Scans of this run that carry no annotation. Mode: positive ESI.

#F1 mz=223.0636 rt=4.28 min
S [20-100%]: [173.517 173.526]
M [5-20%]: [110.529 115.723 117.073 177.569]

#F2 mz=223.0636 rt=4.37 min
S [20-100%]: [173.519 173.528]
M [5-20%]: [52.718 56.501 60.087 72.866 76.618 101.764 128.977 137.141 139.459 212.389]

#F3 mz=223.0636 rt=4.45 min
S [20-100%]: [173.524]
M [5-20%]: [58.388 58.533 58.757 59.826 61.253 72.332 72.346 72.495 74.729 75.047 95.628 206.077]

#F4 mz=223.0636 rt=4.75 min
S [20-100%]: [68.922 83.118 96.057 175.204]

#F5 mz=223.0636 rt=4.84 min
S [20-100%]: [56.066 87.871 118.968 137.978 195.899]

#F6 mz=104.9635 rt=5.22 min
S [20-100%]: [91.058 95.017 96.996]
M [5-20%]: [81.001 90.948 93.037]
W [0-5%]: [82.958]

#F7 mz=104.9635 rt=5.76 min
S [20-100%]: [81.001 91.058 95.017]
M [5-20%]: [95.050 96.996]
W [0-5%]: [61.011 79.043 81.919 93.037]

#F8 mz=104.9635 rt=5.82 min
S [20-100%]: [91.058 95.017]
M [5-20%]: [81.001 90.948 95.050 96.996]
W [0-5%]: [66.060]

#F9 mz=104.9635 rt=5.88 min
S [20-100%]: [91.058 95.017 96.996]
M [5-20%]: [81.001 93.037 95.050]
W [0-5%]: [103.055]

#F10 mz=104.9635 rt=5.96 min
S [20-100%]: [91.058 95.017]
M [5-20%]: [81.001 96.996]
W [0-5%]: [70.061 74.972 77.110 81.971 91.016 93.037]

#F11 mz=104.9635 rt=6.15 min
S [20-100%]: [91.058 95.017 96.996]
M [5-20%]: [81.001 82.876 90.948 93.037 95.050]
W [0-5%]: [95.030]

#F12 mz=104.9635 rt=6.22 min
S [20-100%]: [91.058]
M [5-20%]: [81.001 90.949 93.037 95.017 95.050 96.996]

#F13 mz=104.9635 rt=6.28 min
S [20-100%]: [91.058 95.017]
M [5-20%]: [81.001 93.037 95.050 96.996]
W [0-5%]: [93.963]

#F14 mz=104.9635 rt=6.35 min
S [20-100%]: [91.058 95.017]
M [5-20%]: [81.001 93.037 95.014 95.050 96.996]

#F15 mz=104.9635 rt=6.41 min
S [20-100%]: [91.058 95.016 96.996]
M [5-20%]: [81.001]
W [0-5%]: [65.007 75.065 95.050]

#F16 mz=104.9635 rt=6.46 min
S [20-100%]: [91.058 95.017]
M [5-20%]: [81.001 93.037 96.996]
W [0-5%]: [79.022 95.050]

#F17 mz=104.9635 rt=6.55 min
S [20-100%]: [91.058 95.017]
M [5-20%]: [81.001 93.037 95.050 96.996]
W [0-5%]: [84.930 90.948]

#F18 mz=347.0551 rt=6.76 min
S [20-100%]: [142.019 160.029 190.017 208.028 275.073]
M [5-20%]: [78.094 98.987 99.911 124.008 226.039 257.061 283.279]
W [0-5%]: [222.107 252.266]

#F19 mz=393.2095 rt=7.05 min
S [20-100%]: [173.518 393.210]
M [5-20%]: [173.528]
W [0-5%]: [51.901 56.097 58.461 61.834 64.686 64.965 68.401 83.660 87.593 100.465 196.404]

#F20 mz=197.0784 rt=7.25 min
S [20-100%]: [90.949 91.956 119.951]
M [5-20%]: [52.939 103.956 123.946 126.117 160.855 167.036]

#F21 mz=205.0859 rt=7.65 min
S [20-100%]: [118.065 144.082 146.060]
M [5-20%]: [84.960 108.129 114.972 130.066 170.061 188.072]
W [0-5%]: [52.034 92.909 117.059 144.076 201.904]

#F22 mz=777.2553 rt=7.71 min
S [20-100%]: [259.076]
M [5-20%]: [230.049 241.065 277.086 303.065 443.140 489.145 531.156]
W [0-5%]: [260.080 285.055 321.076 402.098 444.119 487.166]

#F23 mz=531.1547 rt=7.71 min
S [20-100%]: [259.076]
M [5-20%]: [230.049 241.065 260.079 277.086 285.085 303.066 443.140]
W [0-5%]: [97.992 130.066 248.059 259.054 285.057 531.155]

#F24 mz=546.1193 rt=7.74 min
S [20-100%]: [231.022 256.029 257.037 274.040 275.048]
M [5-20%]: [130.066 143.074 219.036 223.008 228.036 261.033 273.034 385.163 503.203]

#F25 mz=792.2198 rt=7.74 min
S [20-100%]: [256.029 274.040]
M [5-20%]: [102.074 231.022 248.029 257.038 275.049 286.253 291.074]

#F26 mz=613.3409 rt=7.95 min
S [20-100%]: [613.341]
W [0-5%]: [60.913 94.941 108.136 109.016 269.984 384.831]

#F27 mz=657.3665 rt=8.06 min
S [20-100%]: [384.790 657.372]
M [5-20%]: [71.955 244.104 309.944]

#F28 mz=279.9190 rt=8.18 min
S [20-100%]: [149.024]
M [5-20%]: [84.960 150.028 219.059]
W [0-5%]: [107.067 158.928]

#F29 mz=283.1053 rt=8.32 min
S [20-100%]: [134.098]
M [5-20%]: [114.962 135.101 212.988 249.259 250.919 275.252]

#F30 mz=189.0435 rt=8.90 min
S [20-100%]: [84.960]
M [5-20%]: [57.000 59.924 100.969 120.982]

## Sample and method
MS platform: Thermo Fusion
Run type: standard
Material: metabolite standards
Dataset: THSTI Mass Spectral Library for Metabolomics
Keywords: metabolomics, standards
Repository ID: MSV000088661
